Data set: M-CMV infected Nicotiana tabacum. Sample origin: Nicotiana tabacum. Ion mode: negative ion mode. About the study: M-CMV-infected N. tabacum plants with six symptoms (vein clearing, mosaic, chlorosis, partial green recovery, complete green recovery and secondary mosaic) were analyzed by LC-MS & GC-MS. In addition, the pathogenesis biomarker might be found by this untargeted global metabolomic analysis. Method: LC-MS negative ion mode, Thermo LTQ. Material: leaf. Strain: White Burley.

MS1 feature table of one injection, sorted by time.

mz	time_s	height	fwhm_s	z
474.0	39	2.9e3	3	-
475.8	39	2.6e3	3	-
714.9	39	2.5e3	4	-
552.0	39	2.4e3	6	-
921.5	39	2.2e3	5	-
717.8	39	2.2e3	4	-
686.2	39	2.1e3	3	-
845.7	39	2.0e3	4	-
955.6	39	2.0e3	3	-
767.0	39	1.9e3	5	-
473.0	39	1.8e3	3	-
746.6	39	1.8e3	3	-
631.7	39	1.7e3	6	-
698.7	39	1.7e3	3	-
616.8	39	1.7e3	3	-
476.8	39	1.5e3	4	-
443.0	39	1.5e3	8	-
504.9	39	5.0e3	3	-
767.6	39	4.9e3	3	-
666.7	39	4.8e3	2	-
770.7	39	4.7e3	2	1
399.8	39	4.7e3	3	-
602.7	39	4.3e3	2	-
639.7	39	4.1e3	2	-
130.0	39	3.9e3	4	-
804.1	39	3.9e3	2	-
707.0	39	3.8e3	5	-
301.0	39	3.8e3	4	-
806.6	39	3.7e3	2	1
668.6	39	3.7e3	3	-
436.8	39	3.5e3	3	-
398.8	39	3.5e3	2	-
778.8	39	3.1e3	3	-
320.0	39	3.0e3	2	-
841.6	39	2.9e3	3	1
298.8	39	2.9e3	3	-
740.0	39	2.7e3	2	1
634.7	39	2.7e3	3	-
586.7	39	2.7e3	2	-
176.0	39	2.4e3	3	-
470.9	39	2.2e3	3	-
825.8	39	2.1e3	2	-
836.6	39	2.1e3	3	-
522.8	39	2.1e3	3	-
679.7	39	2.0e3	3	-
678.5	39	1.9e3	3	-
638.0	39	1.9e3	5	-
879.7	39	1.9e3	3	-
729.9	39	1.9e3	3	-
419.9	39	1.8e3	6	-
748.7	39	1.8e3	2	-
564.0	39	1.8e3	3	-
435.9	39	1.8e3	3	-
722.7	39	1.7e3	3	-
648.6	39	1.6e3	3	-
802.9	39	1.6e3	3	-
245.0	40	4.8e3	5	-
463.6	40	4.1e3	2	-
869.7	40	3.5e3	2	-
218.1	40	3.2e3	7	-
868.7	40	2.8e3	4	-
800.8	40	2.4e3	3	-
960.9	40	2.4e3	3	-
671.9	40	2.3e3	2	-
346.9	40	2.3e3	11	-
260.1	40	2.3e3	4	-
550.8	40	2.2e3	5	-
738.8	40	2.2e3	3	-
484.9	40	1.9e3	3	-
584.0	40	1.9e3	7	-
638.5	40	1.8e3	3	-
731.8	40	1.8e3	3	-
851.6	40	1.6e3	4	-
324.0	40	4.5e3	7	-
773.8	40	3.5e3	4	1
548.8	40	3.5e3	4	-
940.8	40	2.7e3	3	-
152.0	40	2.6e3	2	-
687.7	40	2.4e3	2	-
302.0	40	2.4e3	9	-
674.1	40	2.3e3	7	-
385.9	40	2.3e3	8	-
780.8	40	2.2e3	6	1
345.9	40	2.2e3	8	-
487.9	40	2.2e3	7	-
782.9	40	2.0e3	4	-
688.7	40	2.0e3	4	-
757.0	40	1.8e3	2	-
448.1	40	4.9e3	2	-
511.0	40	4.7e3	2	-
449.0	40	4.6e3	3	-
409.1	40	4.5e3	2	-
386.9	40	4.2e3	3	-
447.0	40	3.8e3	1	-
511.9	40	3.5e3	4	-
999.0	40	3.4e3	3	-
598.1	40	3.4e3	4	-
356.0	40	3.3e3	10	-
486.9	40	3.2e3	5	-
347.9	40	3.2e3	4	-
